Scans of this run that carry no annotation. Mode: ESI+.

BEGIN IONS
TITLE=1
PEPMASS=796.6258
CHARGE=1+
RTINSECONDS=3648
184.0431 75
184.8757 3
480.4055 3
530.4644 1
556.4562 10
616.7596 4
634.7622 1
655.6735 100
672.7241 1
736.7538 1
737.6459 8
753.7144 3
END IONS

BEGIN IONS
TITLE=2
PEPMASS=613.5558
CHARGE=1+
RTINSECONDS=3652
277.3282 8
279.2769 51
305.2886 4
315.3294 5
317.3773 3
355.1697 3
356.1648 6
357.0721 8
358.1183 7
359.2631 3
403.3782 4
501.4965 4
539.6569 5
557.5089 35
577.6730 8
594.7574 4
595.6713 100
596.5305 7
END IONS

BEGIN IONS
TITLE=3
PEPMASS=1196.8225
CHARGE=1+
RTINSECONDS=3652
529.6934 45
676.6879 50
677.5306 63
678.3322 48
692.6396 60
710.8149 65
731.5090 62
786.2245 83
843.4412 51
872.9446 56
899.5254 59
954.7874 60
1035.2220 43
1038.7350 46
1103.0183 60
1120.9331 69
1177.6344 58
1179.1942 100
END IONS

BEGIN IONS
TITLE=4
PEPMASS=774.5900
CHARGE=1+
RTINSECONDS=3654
184.0352 36
184.9794 5
186.0860 1
631.6548 8
632.6777 15
633.6774 100
756.8022 2
END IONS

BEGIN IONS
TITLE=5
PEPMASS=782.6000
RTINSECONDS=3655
95.0860 5
96.0887 3
109.1014 3
110.1053 2
121.1014 2
125.0006 2
146.9820 55
184.0735 100
292.3005 3
293.3015 4
390.2769 3
391.3210 16
392.3236 29
393.3281 19
441.2310 2
577.5195 21
599.5012 26
723.4943 4
END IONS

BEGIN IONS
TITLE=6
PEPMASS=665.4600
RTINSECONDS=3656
184.0738 3
224.0038 1
265.2713 2
282.2786 3
300.2864 1
495.2687 3
496.2700 16
497.2723 18
502.4907 1
507.9308 1
511.3349 1
551.3321 2
552.3327 26
553.3359 61
608.3938 20
609.3984 100
647.6153 2
665.4601 82
END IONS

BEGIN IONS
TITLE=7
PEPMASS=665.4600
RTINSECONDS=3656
552.4194 5
553.3891 10
607.6868 2
608.5184 25
609.4472 100
610.5010 3
END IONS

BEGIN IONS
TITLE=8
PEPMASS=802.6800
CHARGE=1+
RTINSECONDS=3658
184.0019 39
185.0332 8
186.0536 3
198.0243 3
412.3545 9
493.3609 2
511.4036 3
617.6666 7
640.6937 89
641.7268 2
659.6814 2
661.6832 32
679.6455 6
685.6439 1
743.7694 2
759.5808 100
760.2977 4
784.7388 14
END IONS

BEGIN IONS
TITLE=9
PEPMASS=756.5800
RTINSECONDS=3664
95.0854 5
109.1008 3
121.1017 3
184.0736 47
266.2856 4
267.2879 4
363.2921 4
364.2623 14
365.2676 13
366.2788 7
366.3059 9
367.3080 7
391.3209 55
392.3241 100
393.3278 76
615.5704 11
738.5759 4
756.5903 2
END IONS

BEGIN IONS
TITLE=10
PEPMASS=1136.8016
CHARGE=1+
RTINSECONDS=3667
217.8493 19
292.2635 17
451.2705 15
457.0746 34
487.3154 23
532.3508 20
533.3584 17
560.3928 29
614.7775 43
632.7173 14
650.8333 100
651.9443 19
902.3418 16
975.0334 80
1014.5128 23
1077.9901 33
1119.1361 86
1119.8054 19
END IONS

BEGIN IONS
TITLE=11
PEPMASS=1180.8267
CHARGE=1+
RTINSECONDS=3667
379.2877 20
430.2714 75
559.7224 28
576.3943 43
577.4939 21
578.4049 58
594.3517 56
605.3103 25
675.5372 27
677.0529 27
694.7355 49
846.3307 34
857.8175 25
1018.9624 100
1124.6052 36
1134.9817 29
1162.9421 57
1163.5884 27
END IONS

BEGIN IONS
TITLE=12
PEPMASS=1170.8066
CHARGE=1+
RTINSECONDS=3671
148.9827 5
162.0724 6
192.8000 5
224.0277 6
252.0853 5
301.1198 5
465.1331 5
471.4709 5
623.8770 5
666.9974 5
677.8326 5
688.0623 5
823.3690 5
1007.7645 5
1008.7320 100
1009.7377 17
1035.3950 5
1151.2000 18
END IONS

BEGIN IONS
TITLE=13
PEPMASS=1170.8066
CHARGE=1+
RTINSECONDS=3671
263.1802 4
546.4730 4
560.5113 4
562.5793 5
566.3773 7
568.2759 10
594.4352 4
682.5983 8
683.6925 30
684.7650 24
846.8278 17
991.1866 5
1008.9216 100
1009.9241 33
1152.9463 46
1154.1283 7
END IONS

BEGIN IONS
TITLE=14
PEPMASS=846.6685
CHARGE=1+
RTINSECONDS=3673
184.1257 2
506.3536 1
562.4880 3
574.1057 2
605.7631 2
606.5376 1
659.8262 7
660.7528 10
661.7422 100
664.2236 3
684.8213 6
728.8379 2
760.8868 2
770.1024 2
772.8219 2
787.7213 3
788.7903 48
828.8120 10
END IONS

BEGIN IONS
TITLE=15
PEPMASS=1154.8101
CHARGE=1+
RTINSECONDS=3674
446.1966 27
498.4857 18
513.1836 19
552.4735 28
566.3818 21
567.3276 35
568.3699 38
577.4099 32
596.3711 14
667.1995 15
668.8032 100
710.8297 23
785.5341 28
831.1790 37
890.3622 13
975.1141 14
992.9966 86
1136.8782 62
END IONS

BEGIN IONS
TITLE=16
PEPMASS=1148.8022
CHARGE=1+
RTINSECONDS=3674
393.7501 13
444.2635 9
496.8367 9
522.4454 100
546.4445 16
614.3579 14
642.7208 10
643.6559 22
644.8240 53
660.4601 19
661.8578 22
662.7433 47
757.3745 10
823.7833 9
824.9750 24
984.8743 10
986.7585 35
1131.0680 9
END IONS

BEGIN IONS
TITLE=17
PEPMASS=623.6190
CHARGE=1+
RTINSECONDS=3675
264.3022 17
282.3134 19
300.3400 36
301.2660 12
302.3306 3
339.3969 2
340.3953 21
341.3918 11
563.6486 2
564.5640 3
565.6978 100
566.5342 4
567.5681 15
586.8240 5
587.7906 6
604.7324 25
605.6990 58
606.6841 11
END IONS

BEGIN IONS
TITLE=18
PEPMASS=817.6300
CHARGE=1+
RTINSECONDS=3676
125.0005 2
184.0737 100
185.0774 27
186.0780 19
187.0813 2
END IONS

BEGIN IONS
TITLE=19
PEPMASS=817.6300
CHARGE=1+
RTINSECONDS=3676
184.0690 75
185.0348 25
186.2081 11
187.1769 2
502.4366 1
506.4453 1
534.5886 1
632.6439 100
633.4200 5
634.5759 3
650.4034 1
758.7388 2
783.0081 1
799.8409 4
800.9269 2
END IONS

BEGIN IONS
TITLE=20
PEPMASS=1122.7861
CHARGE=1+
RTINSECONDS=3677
412.4052 13
507.0837 17
520.2496 20
535.4138 45
536.3950 84
562.3109 17
616.7241 15
617.6663 32
618.6987 100
634.7610 26
635.7581 63
636.7834 73
756.6172 13
780.9030 24
798.0317 18
960.7284 79
1102.8258 21
1104.9806 64
END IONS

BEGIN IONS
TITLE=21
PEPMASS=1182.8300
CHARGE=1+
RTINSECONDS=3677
369.1286 22
526.4215 22
570.5084 31
572.2993 24
580.3118 45
592.4481 28
596.4869 36
695.6544 23
696.9171 35
812.8767 27
843.7000 24
1020.8621 100
1021.7900 32
1071.1056 48
1121.2024 25
1151.8877 26
1164.9252 78
1165.8196 21
END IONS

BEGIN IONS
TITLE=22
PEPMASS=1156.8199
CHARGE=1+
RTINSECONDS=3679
192.9135 29
244.8407 30
246.0172 30
336.0353 38
342.9185 32
440.2537 34
468.2240 31
570.5225 34
602.5101 33
702.3860 30
994.7158 100
1151.2925 48
END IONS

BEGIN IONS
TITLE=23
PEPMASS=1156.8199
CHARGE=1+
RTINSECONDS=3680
522.5351 24
527.1791 9
546.4532 8
554.2257 8
570.2991 23
572.2668 8
582.4259 36
669.8612 12
670.9084 13
724.8735 9
787.7368 31
815.7528 15
882.2831 11
983.1296 9
994.7917 100
995.7979 37
1096.9398 15
1139.0126 21
END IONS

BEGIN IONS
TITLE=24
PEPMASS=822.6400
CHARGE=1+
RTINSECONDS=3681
184.0276 100
506.4979 5
556.5236 17
639.6939 5
642.7503 7
660.7972 5
681.6635 83
682.6741 1
762.7489 4
763.6614 59
764.7148 1
779.6508 7
804.6232 5
END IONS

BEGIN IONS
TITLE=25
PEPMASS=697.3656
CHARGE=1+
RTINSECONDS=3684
209.2544 3
305.3278 22
321.0107 1
323.3437 100
340.0554 27
566.7558 3
573.3679 2
599.5831 1
641.5143 2
660.8420 3
661.8722 1
678.7703 49
679.8552 50
680.5648 65
END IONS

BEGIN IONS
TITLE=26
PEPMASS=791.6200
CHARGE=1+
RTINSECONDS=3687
98.9845 1
104.1072 2
125.0002 6
184.0737 100
185.0773 31
186.0782 21
187.0808 2
367.3172 2
END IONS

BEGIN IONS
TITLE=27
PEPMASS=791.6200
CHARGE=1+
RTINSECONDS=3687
184.0748 49
185.0547 16
186.0146 13
187.1876 1
526.5771 1
527.5839 2
605.6558 12
606.6525 100
607.3745 3
608.2450 1
748.7086 1
773.7393 2
END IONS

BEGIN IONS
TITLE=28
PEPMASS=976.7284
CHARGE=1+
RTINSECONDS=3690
364.1003 3
372.2919 4
390.2811 5
414.1920 3
614.5560 3
633.7325 3
634.7579 24
651.7584 7
652.7340 11
783.7678 3
796.8568 17
814.6570 10
815.4028 3
899.7787 3
941.8969 3
958.1528 10
958.8190 100
959.7491 9
END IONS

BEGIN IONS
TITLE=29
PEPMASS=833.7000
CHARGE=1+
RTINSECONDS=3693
184.0161 100
185.0141 28
186.0135 9
246.1805 1
355.1010 3
562.6140 1
647.8077 1
648.6608 8
670.8792 3
671.7831 8
692.6548 2
774.7473 12
775.7725 1
815.8125 18
816.8649 2
818.1090 1
END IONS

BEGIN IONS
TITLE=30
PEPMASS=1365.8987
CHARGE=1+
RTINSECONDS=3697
297.3036 18
588.5983 13
656.7087 29
666.7505 15
720.0284 27
734.1028 14
760.6075 15
796.7479 20
798.2932 14
814.8890 100
870.0092 14
1077.3301 20
1091.5026 18
1145.0306 26
1163.0592 31
1224.1479 25
1224.9932 22
1348.9867 41
END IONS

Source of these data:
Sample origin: Homo sapiens
Instrument: LTQ Orbitrap Velos
This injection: extract: MPLEx chloroform/methanol, lipid phase; time: 48 h; treatment: icMERS-CoV infection; method: lipidomics, positive mode, LC-MS/MS, LTQ Orbitrap Velos; material: primary human airway epithelial cells
Study: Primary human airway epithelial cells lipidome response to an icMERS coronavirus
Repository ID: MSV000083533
